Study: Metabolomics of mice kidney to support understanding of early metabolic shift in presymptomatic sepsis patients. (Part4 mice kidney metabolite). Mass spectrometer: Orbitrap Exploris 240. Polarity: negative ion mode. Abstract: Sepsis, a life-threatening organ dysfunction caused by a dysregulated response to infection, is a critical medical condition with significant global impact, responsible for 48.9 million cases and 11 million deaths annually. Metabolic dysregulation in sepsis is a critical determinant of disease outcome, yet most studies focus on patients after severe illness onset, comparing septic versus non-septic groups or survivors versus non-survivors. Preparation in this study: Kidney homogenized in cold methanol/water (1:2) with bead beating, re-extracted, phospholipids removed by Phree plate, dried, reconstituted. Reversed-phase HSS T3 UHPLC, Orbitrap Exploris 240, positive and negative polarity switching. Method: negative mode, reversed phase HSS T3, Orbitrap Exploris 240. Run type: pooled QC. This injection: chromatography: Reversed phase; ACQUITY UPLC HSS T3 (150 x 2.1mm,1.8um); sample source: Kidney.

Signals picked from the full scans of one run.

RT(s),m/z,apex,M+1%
346,826.929,7.1e4,95
347,279.135,2.8e5,13
347,277.119,1.4e5,-
347,232.119,1.3e5,-
347,471.294,1.3e5,-
347,273.109,1.0e5,-
347,318.029,3.4e5,-
347,301.026,3.3e5,-
347,317.020,3.2e5,-
347,380.942,2.0e5,-
347,286.091,1.9e5,-
347,528.097,1.9e5,-
347,288.067,1.8e5,-
347,378.945,1.8e5,-
347,146.082,1.6e5,-
347,329.998,1.4e5,26
347,304.996,1.4e5,-
347,421.209,1.4e5,-
347,417.953,1.2e5,-
347,244.100,1.2e5,-
347,385.008,1.0e5,-
347,313.026,9.6e4,-
347,219.101,9.3e4,-
347,366.982,9.0e4,-
347,256.077,8.9e4,-
347,269.020,8.1e4,-
347,365.974,8.1e4,-
347,351.970,7.7e4,-
347,288.156,7.6e4,-
347,290.115,7.5e4,-
347,346.962,7.1e4,-
347,403.068,6.3e4,-
347,402.979,5.7e4,-
348,527.109,3.8e5,-
348,162.982,3.5e5,-
348,102.949,3.1e5,-
348,272.023,3.0e5,-
348,281.099,2.9e5,10
348,543.108,2.2e5,-
348,254.080,2.1e5,-
348,461.172,1.8e5,-
348,309.997,1.6e5,-
348,194.046,1.5e5,-
348,507.131,1.4e5,-
348,112.989,1.2e5,-
348,488.130,1.1e5,-
348,353.967,9.6e4,-
348,454.219,9.4e4,-
348,136.863,9.4e4,-
348,386.016,7.4e4,-
348,358.070,7.3e4,-
348,354.078,6.9e4,-
348,380.183,6.6e4,-
348,370.994,6.3e4,-
348,350.172,5.9e4,-
348,347.969,5.5e4,-
348,407.924,5.4e4,-
348,355.965,5.4e4,-
349,589.285,7.5e4,54
349,380.031,7.3e4,-
349,247.112,3.8e5,-
349,272.162,1.2e5,-
349,348.160,7.8e4,-
349,370.002,6.2e4,-
349,359.973,5.6e4,-
350,358.198,3.0e5,16
350,286.177,2.1e5,-
350,456.294,8.7e4,-
350,402.178,6.8e4,-
351,245.114,2.3e5,-
351,332.031,1.5e5,-
351,311.974,1.5e5,-
351,322.002,1.4e5,-
351,227.104,1.0e5,-
351,859.417,6.5e4,-
351,473.187,6.0e4,-
351,366.015,1.6e5,-
351,355.987,1.4e5,-
351,473.147,1.3e5,-
351,549.235,1.2e5,-
351,344.183,1.1e5,-
351,512.113,9.2e4,-
351,509.123,8.9e4,-
351,130.087,6.8e4,-
352,502.173,4.3e5,-
352,512.213,2.9e5,-
352,301.049,2.6e5,-
352,300.041,2.5e5,-
352,291.021,2.2e5,-
352,494.141,2.0e5,-
352,326.997,1.6e5,-
352,269.112,1.5e5,-
352,590.230,1.4e5,-
352,290.013,1.3e5,-
352,303.050,1.1e5,-
352,317.094,1.0e5,-
352,328.994,1.0e5,-
352,344.051,9.8e4,-
352,476.236,9.7e4,-
352,542.750,9.1e4,-
352,293.018,8.0e4,-
352,371.230,7.7e4,-
352,359.024,7.7e4,-
352,414.034,7.6e4,-
352,369.037,7.6e4,-
352,446.980,7.5e4,-
352,157.135,7.1e4,-
352,348.995,7.1e4,-
352,342.053,6.6e4,-
352,329.983,6.5e4,-
352,467.263,6.4e4,-
352,305.081,6.0e4,-
352,334.023,5.8e4,-
352,404.005,5.4e4,-
353,324.133,7.1e4,-
353,330.052,4.2e5,-
353,338.149,3.6e5,-
353,345.128,3.2e5,11
353,416.165,3.0e5,22
353,356.000,2.5e5,-
353,304.130,2.3e5,-
353,357.997,1.5e5,-
353,500.284,9.8e4,-
353,302.161,9.5e4,-
353,331.060,8.8e4,-
353,302.172,8.8e4,-
353,340.145,8.7e4,-
353,387.225,8.4e4,-
353,288.157,7.6e4,-
353,348.177,6.9e4,-
353,299.123,6.9e4,-
354,520.289,1.3e5,-
354,471.208,1.3e5,-
354,393.191,1.0e5,-
354,724.820,9.6e4,78
355,170.871,1.6e5,-
355,279.084,1.2e5,-
355,459.171,1.1e5,-
355,329.183,5.7e4,-
355,125.873,3.8e5,-
355,215.868,3.7e5,-
355,127.870,2.2e5,-
355,229.874,1.6e5,-
355,183.848,1.4e5,-
355,219.845,1.3e5,-
355,205.840,1.1e5,-
355,221.842,1.0e5,-
355,326.830,8.4e4,19
355,248.887,7.1e4,-
355,564.279,6.9e4,-
355,238.858,6.7e4,-
356,217.866,2.3e5,-
356,227.894,2.2e5,-
356,497.237,1.3e5,-
356,343.130,1.2e5,-
356,207.837,1.1e5,-
356,358.198,8.4e4,-
356,93.035,7.2e4,-
356,711.283,6.6e4,-
357,126.881,1.8e5,-
357,311.107,1.4e5,-
357,533.346,1.1e5,-
357,345.178,8.1e4,-
357,302.136,7.4e4,-
357,354.020,4.0e5,31
357,253.119,1.6e5,-
357,286.177,1.3e5,-
357,558.236,1.2e5,-
357,329.081,1.2e5,-
357,297.143,8.3e4,-
357,248.079,8.2e4,-
357,319.052,8.0e4,-
357,386.204,7.0e4,-
357,149.887,6.1e4,-
357,826.935,6.0e4,92
357,328.073,5.7e4,-
358,664.347,1.1e5,50
358,700.364,9.8e4,-
358,294.084,8.6e4,-
358,372.944,7.5e4,-
358,382.972,5.4e4,-
358,393.001,5.4e4,-
359,678.278,1.4e5,35
359,865.383,1.2e5,33
359,332.146,1.2e5,-
359,281.112,1.1e5,-
359,313.049,8.6e4,-
359,707.840,8.1e4,84
359,365.160,7.7e4,-
359,443.176,5.3e4,-
359,330.204,4.0e5,16
359,187.061,2.0e5,-
359,241.119,1.8e5,-
359,373.123,1.6e5,-
359,641.346,1.6e5,66
359,358.047,1.2e5,-
359,348.018,8.8e4,-
359,444.196,7.5e4,-
359,383.995,6.2e4,-
360,868.414,2.3e5,84
